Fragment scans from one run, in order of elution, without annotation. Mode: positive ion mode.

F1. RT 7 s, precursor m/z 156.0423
#m/z (Th) | INTENSITY
72.9374 | 51
74.0968 | 19
90.9478 | 21
108.9582 | 3
113.9639 | 73
115.9643 | 7
130.0632 | 13
131.9744 | 42
132.9589 | 9
156.0423 | 100

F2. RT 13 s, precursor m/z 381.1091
#m/z (Th) | INTENSITY
77.9823 | 5
89.0370 | 5
159.0045 | 6
159.0500 | 19
177.0607 | 32
194.9291 | 5
219.0476 | 7
219.0834 | 100
260.0523 | 31
263.9285 | 5
291.1023 | 11

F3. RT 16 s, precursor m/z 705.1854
#m/z (Th) | INTENSITY
54.9927 | 4
131.9424 | 7
196.8682 | 6
200.9747 | 8
312.8385 | 6
363.0601 | 11
423.0836 | 67
485.3026 | 39
543.1353 | 78
705.1858 | 100

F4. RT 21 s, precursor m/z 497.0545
#m/z (Th) | INTENSITY
70.0655 | 11
170.9971 | 6
172.9528 | 7
196.9526 | 17
214.9638 | 51
226.9643 | 12
244.9734 | 15
256.9726 | 7
316.9888 | 100
334.9969 | 56

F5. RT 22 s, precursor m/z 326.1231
#m/z (Th) | INTENSITY
69.0339 | 21
70.0655 | 44
81.0339 | 14
85.0286 | 55
87.0443 | 17
97.0285 | 38
101.0597 | 25
104.1073 | 40
107.0493 | 25
110.0714 | 15
119.0496 | 22
123.0441 | 37
127.0390 | 41
136.0760 | 55
144.0661 | 18
145.0502 | 16
147.0449 | 20
148.0759 | 54
165.0548 | 64
182.0814 | 50
184.0739 | 75
194.0811 | 22
208.0975 | 20
260.0921 | 17
262.1093 | 16
280.1180 | 67
308.1127 | 82
326.1260 | 100

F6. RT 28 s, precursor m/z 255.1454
#m/z (Th) | INTENSITY
70.0655 | 37
87.0443 | 8
98.0602 | 22
101.0600 | 5
110.0602 | 20
112.0871 | 7
113.0710 | 10
116.0708 | 5
124.0757 | 13
149.1076 | 14
150.0916 | 16
151.0754 | 5
152.1073 | 25
154.0499 | 7
155.0821 | 9
167.1184 | 5
168.1023 | 5
173.0122 | 5
193.0975 | 41
195.1131 | 41
196.0971 | 64
208.0971 | 4
236.0912 | 7
237.0728 | 5
237.1381 | 10
238.1201 | 15
239.1030 | 5
255.1471 | 100

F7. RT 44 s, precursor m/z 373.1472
#m/z (Th) | INTENSITY
70.0655 | 15
81.0336 | 5
84.0811 | 6
86.0966 | 7
129.1027 | 5
161.1475 | 5
176.8222 | 5
203.0527 | 8
207.0315 | 6
373.1468 | 100

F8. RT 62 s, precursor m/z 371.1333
#m/z (Th) | INTENSITY
63.9259 | 5
70.0655 | 13
77.0386 | 5
84.0807 | 6
89.0601 | 8
107.9576 | 5
138.8557 | 6
143.0720 | 6
209.0786 | 8
213.0221 | 11
231.0326 | 9
287.8927 | 6
371.1297 | 100

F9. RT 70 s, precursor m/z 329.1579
#m/z (Th) | INTENSITY
70.0656 | 24
238.9626 | 7
255.9243 | 7
294.8727 | 6
329.1564 | 100

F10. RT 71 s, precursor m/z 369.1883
#m/z (Th) | INTENSITY
70.0658 | 7
72.0744 | 7
130.9121 | 6
229.0390 | 34
239.9304 | 6
245.0111 | 11
247.0497 | 9
327.1233 | 6
364.8016 | 8
369.1911 | 100

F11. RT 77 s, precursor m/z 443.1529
#m/z (Th) | INTENSITY
72.0315 | 6
104.1074 | 10
112.0866 | 7
122.9582 | 6
184.0732 | 15
205.9002 | 8
235.1670 | 7
281.8991 | 7
284.7117 | 6
338.9697 | 7
443.1509 | 100

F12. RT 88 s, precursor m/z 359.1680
#m/z (Th) | INTENSITY
70.0656 | 18
359.1696 | 100

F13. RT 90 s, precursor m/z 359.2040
#m/z (Th) | INTENSITY
70.0655 | 8
76.0371 | 6
86.0970 | 7
166.9432 | 6
219.0533 | 7
351.1006 | 7
359.2065 | 100

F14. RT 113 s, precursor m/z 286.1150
#m/z (Th) | INTENSITY
104.1067 | 4
137.0595 | 5
161.0600 | 25
162.0636 | 6
165.0694 | 5
193.0648 | 8
210.0671 | 5
221.0604 | 18
222.0622 | 6
225.0914 | 55
226.0950 | 13
253.0862 | 100
254.0899 | 31
267.1558 | 8
270.0878 | 4
286.1142 | 20

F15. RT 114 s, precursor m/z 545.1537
#m/z (Th) | INTENSITY
199.0279 | 25
217.0386 | 100
235.0492 | 38
545.1556 | 16

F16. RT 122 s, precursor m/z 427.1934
#m/z (Th) | INTENSITY
70.0655 | 11
121.9402 | 6
123.0447 | 6
129.9103 | 7
309.6968 | 7
320.6666 | 6
335.3269 | 7
377.9037 | 6
427.1946 | 100

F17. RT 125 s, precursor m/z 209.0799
#m/z (Th) | INTENSITY
69.0339 | 5
93.0337 | 7
93.0700 | 8
97.0650 | 9
99.0442 | 6
105.0703 | 5
106.0415 | 9
107.0856 | 9
109.0650 | 5
121.0649 | 18
121.1012 | 7
123.0806 | 5
125.0600 | 18
135.0809 | 5
139.0756 | 6
145.1015 | 7
149.0600 | 27
149.0965 | 21
151.0754 | 6
163.0757 | 7
163.1119 | 13
167.1069 | 14
177.0549 | 23
178.0623 | 8
181.0860 | 8
191.0702 | 6
191.1069 | 10
209.0791 | 100

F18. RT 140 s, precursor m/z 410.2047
#m/z (Th) | INTENSITY
136.0618 | 6
260.1506 | 5
278.1613 | 100
279.1640 | 7
391.1946 | 21
392.1989 | 6
410.2060 | 25

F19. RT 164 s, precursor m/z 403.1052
#m/z (Th) | INTENSITY
70.0655 | 9
86.0966 | 6
167.0707 | 16
181.0499 | 14
229.0168 | 6
247.0265 | 100
385.0946 | 17
403.1041 | 9

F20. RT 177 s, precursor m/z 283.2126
#m/z (Th) | INTENSITY
70.0655 | 100
112.0870 | 66
283.2127 | 13

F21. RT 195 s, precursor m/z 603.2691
#m/z (Th) | INTENSITY
81.0336 | 5
167.0706 | 5
227.0594 | 16
245.0699 | 100
246.0739 | 7
263.0804 | 50
415.1643 | 92
416.1692 | 11

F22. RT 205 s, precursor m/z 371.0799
#m/z (Th) | INTENSITY
56.9653 | 6
105.0336 | 16
150.9843 | 22
179.0015 | 17
197.0123 | 100
212.9846 | 17
215.0229 | 32
220.9899 | 10
239.0003 | 20
265.0157 | 29
267.0540 | 37
283.0263 | 48
284.0293 | 4
285.0645 | 9
371.0807 | 27

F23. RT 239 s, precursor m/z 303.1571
#m/z (Th) | INTENSITY
67.0548 | 5
71.0494 | 5
81.0702 | 13
93.0701 | 13
95.0497 | 10
95.0857 | 11
107.0856 | 10
109.0652 | 11
119.0855 | 5
121.0650 | 10
123.0809 | 6
125.0967 | 5
131.0856 | 5
133.1013 | 5
135.0806 | 10
137.0601 | 5
145.1010 | 10
147.0804 | 5
149.0965 | 6
151.0751 | 5
157.1015 | 4
159.1169 | 6
173.0964 | 5
175.1125 | 12
180.1024 | 14
285.1500 | 9
285.1838 | 6
303.1585 | 100

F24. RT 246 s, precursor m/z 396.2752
#m/z (Th) | INTENSITY
55.0547 | 12
71.0495 | 15
81.0703 | 14
83.0494 | 17
95.0494 | 13
95.0858 | 18
97.0650 | 12
99.0442 | 27
101.0599 | 62
107.0858 | 22
109.0651 | 16
109.1018 | 17
111.0809 | 14
121.1019 | 12
123.0809 | 16
124.1124 | 100
125.0602 | 13
125.0962 | 39
127.1120 | 30
137.0965 | 13
148.1122 | 14
149.0964 | 14
151.1122 | 15
161.0965 | 15
206.1542 | 55
209.1175 | 16
224.0926 | 14
224.1651 | 36

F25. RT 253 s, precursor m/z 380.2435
#m/z (Th) | INTENSITY
71.0497 | 11
85.0652 | 11
93.0700 | 15
95.0858 | 13
99.0442 | 21
107.0858 | 15
109.0652 | 19
111.0809 | 12
121.1013 | 12
123.0807 | 16
124.0758 | 17
125.0965 | 16
126.0916 | 100
127.1122 | 13
133.1017 | 10
135.0803 | 14
149.0965 | 16
150.0911 | 13
153.0917 | 11
155.1074 | 10
190.1238 | 17
206.1545 | 13
208.1336 | 53
209.1181 | 12
234.1488 | 16
252.1598 | 52
362.2344 | 46
380.2472 | 84

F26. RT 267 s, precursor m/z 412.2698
#m/z (Th) | INTENSITY
70.0655 | 28
71.0495 | 20
81.0703 | 28
85.0651 | 20
93.0700 | 20
95.0857 | 28
99.0442 | 93
107.0857 | 37
109.0655 | 34
109.1013 | 35
111.0807 | 21
123.0807 | 30
124.1122 | 22
125.0961 | 40
135.0804 | 19
137.0965 | 21
140.1073 | 30
141.0914 | 23
145.1014 | 21
163.1121 | 30
172.1336 | 35
204.1389 | 47
205.1226 | 37
222.1490 | 68
223.1329 | 44
240.1603 | 38
394.2601 | 51
412.2729 | 100

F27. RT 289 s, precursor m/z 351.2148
#m/z (Th) | INTENSITY
71.0495 | 2
81.0701 | 6
85.0650 | 2
91.0545 | 2
93.0701 | 4
95.0855 | 5
97.0649 | 4
99.0442 | 6
99.0807 | 2
107.0856 | 4
109.0648 | 5
111.0805 | 2
119.0856 | 2
121.1012 | 4
125.0963 | 4
133.1012 | 2
135.0807 | 2
137.0958 | 2
139.1115 | 2
145.1011 | 2
147.1167 | 2
149.0959 | 2
167.1066 | 2
187.1109 | 2
209.1160 | 2
307.1585 | 2
333.2057 | 6
351.2149 | 100

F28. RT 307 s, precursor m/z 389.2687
#m/z (Th) | INTENSITY
81.0701 | 29
83.0492 | 8
93.0700 | 9
95.0857 | 27
97.0651 | 9
99.0443 | 8
105.0701 | 9
107.0857 | 28
109.1015 | 8
119.0857 | 11
121.1010 | 11
125.0970 | 10
127.0752 | 10
131.0864 | 9
133.1015 | 19
135.0802 | 9
135.1166 | 10
145.1015 | 10
147.1168 | 12
153.0916 | 10
157.1013 | 9
159.1168 | 12
175.1119 | 21
261.1110 | 10
335.2381 | 11
353.2479 | 9
371.2606 | 8
389.2721 | 100

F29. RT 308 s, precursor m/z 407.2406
#m/z (Th) | INTENSITY
69.0702 | 13
71.0495 | 13
81.0702 | 25
85.0651 | 14
93.0701 | 10
95.0855 | 24
97.0649 | 22
99.0446 | 9
107.0856 | 32
109.0650 | 11
109.1010 | 10
119.0859 | 23
121.0654 | 9
121.1017 | 12
123.0806 | 25
125.0601 | 11
125.0964 | 15
127.0761 | 9
131.0858 | 11
135.0809 | 10
145.1013 | 10
147.0805 | 10
153.0921 | 11
155.1068 | 11
159.1162 | 12
193.1593 | 9
219.1389 | 8
407.2444 | 100

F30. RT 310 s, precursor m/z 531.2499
#m/z (Th) | INTENSITY
189.0434 | 6
201.0432 | 27
207.0538 | 15
219.0544 | 100
237.0646 | 12
275.1168 | 6
303.1114 | 62
304.1148 | 5
321.1228 | 23
429.1797 | 6
457.1743 | 15

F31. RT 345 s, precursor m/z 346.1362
#m/z (Th) | INTENSITY
56.9653 | 14
136.9214 | 6
154.9323 | 23
172.9430 | 100
190.9535 | 94
323.1201 | 16
341.1311 | 53

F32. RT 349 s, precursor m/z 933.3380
#m/z (Th) | INTENSITY
105.0337 | 5
149.0600 | 46
197.0124 | 52
215.0229 | 17
223.0286 | 5
267.0538 | 40
285.0641 | 10
327.0531 | 19
371.0801 | 40
389.0935 | 4
451.0376 | 50
452.0397 | 6
469.0462 | 25
619.2252 | 100
620.2302 | 20

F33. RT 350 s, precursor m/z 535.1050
#m/z (Th) | INTENSITY
105.0337 | 37
149.0599 | 100
150.0633 | 6
150.9843 | 13
212.9853 | 7
239.0008 | 14
265.0165 | 22
283.0261 | 32
343.0267 | 9

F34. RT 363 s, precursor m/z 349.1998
#m/z (Th) | INTENSITY
107.0857 | 5
109.1012 | 5
131.0258 | 5
131.0856 | 5
143.0020 | 5
243.8118 | 5
349.1974 | 100

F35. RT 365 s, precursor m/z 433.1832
#m/z (Th) | INTENSITY
387.1515 | 17
405.1626 | 100
406.1652 | 10
423.1728 | 14
428.1808 | 4

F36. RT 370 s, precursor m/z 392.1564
#m/z (Th) | INTENSITY
81.0703 | 5
109.1012 | 4
149.0236 | 15
351.1251 | 14
387.1517 | 100
388.1560 | 7

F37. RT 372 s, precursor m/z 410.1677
#m/z (Th) | INTENSITY
81.0703 | 6
95.0859 | 4
109.0651 | 4
369.1428 | 12
387.1514 | 100
388.1550 | 7
392.2788 | 4
405.1625 | 40

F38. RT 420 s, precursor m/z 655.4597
#m/z (Th) | INTENSITY
89.0598 | 5
335.1667 | 22
336.1842 | 7
337.1826 | 100
338.1858 | 10
355.1935 | 54
356.1969 | 4

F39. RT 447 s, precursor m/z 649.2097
#m/z (Th) | INTENSITY
83.8834 | 5
84.0011 | 5
105.0336 | 37
106.0479 | 6
149.0600 | 100
149.1257 | 6
210.1815 | 6
213.0572 | 7
270.3296 | 6
286.7166 | 6
458.8041 | 7
612.1182 | 7
649.2064 | 25

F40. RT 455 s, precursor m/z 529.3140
#m/z (Th) | INTENSITY
373.1627 | 62
387.1780 | 25
529.3139 | 100

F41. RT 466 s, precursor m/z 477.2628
#m/z (Th) | INTENSITY
57.0705 | 20
251.0472 | 56
252.0502 | 41
253.0529 | 8
307.1090 | 34
308.1128 | 44
309.1149 | 10
363.1731 | 28
364.1763 | 76
365.1796 | 22
420.2385 | 10
477.2659 | 100

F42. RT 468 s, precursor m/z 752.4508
#m/z (Th) | INTENSITY
76.0392 | 4
92.0170 | 5
130.0501 | 25
131.0450 | 7
149.0385 | 6
162.9085 | 5
165.0914 | 5
177.0332 | 100
252.0636 | 4
260.7605 | 4
288.0647 | 7
306.0753 | 29

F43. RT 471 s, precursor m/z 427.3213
#m/z (Th) | INTENSITY
57.0704 | 7
69.0704 | 7
81.0700 | 4
85.1015 | 3
95.0856 | 7
97.1014 | 3
107.0860 | 5
109.1012 | 5
121.1014 | 5
123.1175 | 3
133.1012 | 4
135.1171 | 6
145.1017 | 3
159.1171 | 5
165.0909 | 5
170.1171 | 5
197.0732 | 3
199.1485 | 4
214.9305 | 3
234.8047 | 4
243.1740 | 14
255.2138 | 3
273.2216 | 6
325.2565 | 5
340.2770 | 4
381.3156 | 67
382.3197 | 5
427.3184 | 100

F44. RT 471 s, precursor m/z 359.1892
#m/z (Th) | INTENSITY
197.0116 | 7
211.0278 | 29
213.0066 | 18
227.0228 | 73
229.0020 | 100
247.0130 | 22
279.0914 | 6
295.0864 | 5
359.1904 | 56

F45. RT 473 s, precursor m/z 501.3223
#m/z (Th) | INTENSITY
57.0706 | 52
89.0598 | 100
165.0911 | 70
371.2293 | 54
443.6967 | 58
499.7803 | 51

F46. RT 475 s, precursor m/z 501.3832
#m/z (Th) | INTENSITY
63.9303 | 3
74.8874 | 3
97.1297 | 3
155.1814 | 3
159.8391 | 3
282.7921 | 3
501.3773 | 100

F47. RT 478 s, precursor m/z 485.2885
#m/z (Th) | INTENSITY
59.9802 | 2
66.9306 | 2
97.0132 | 2
147.8248 | 3
147.9251 | 3
432.0290 | 3
485.2878 | 100

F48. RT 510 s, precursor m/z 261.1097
#m/z (Th) | INTENSITY
87.0441 | 4
261.1096 | 100

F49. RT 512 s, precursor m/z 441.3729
#m/z (Th) | INTENSITY
52.0321 | 5
60.0247 | 6
69.0704 | 9
95.0857 | 49
107.0859 | 14
109.1016 | 35
119.0858 | 6
121.1011 | 11
123.1174 | 25
133.1016 | 9
135.1170 | 27
159.1175 | 8
203.1799 | 13
237.0039 | 8
287.1471 | 7
287.2374 | 97
301.2520 | 7
321.0775 | 8
423.3672 | 8
441.3771 | 100

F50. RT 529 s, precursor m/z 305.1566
#m/z (Th) | INTENSITY
66.0014 | 4
80.0497 | 8
90.9768 | 8
212.9855 | 5
305.1579 | 100

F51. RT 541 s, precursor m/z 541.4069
#m/z (Th) | INTENSITY
59.0497 | 20
98.8889 | 2
131.1468 | 2
541.4140 | 100

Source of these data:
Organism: Homo sapiens
MS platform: Q Exactive
Preparation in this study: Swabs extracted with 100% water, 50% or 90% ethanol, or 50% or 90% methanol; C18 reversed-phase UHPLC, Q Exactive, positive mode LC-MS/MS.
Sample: material: feces; swab type: S3; method: C18 RP-UHPLC Q Exactive positive; extract: 100% water
Study: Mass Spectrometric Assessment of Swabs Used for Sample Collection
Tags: Swab, metabolomics, GNPS, feces
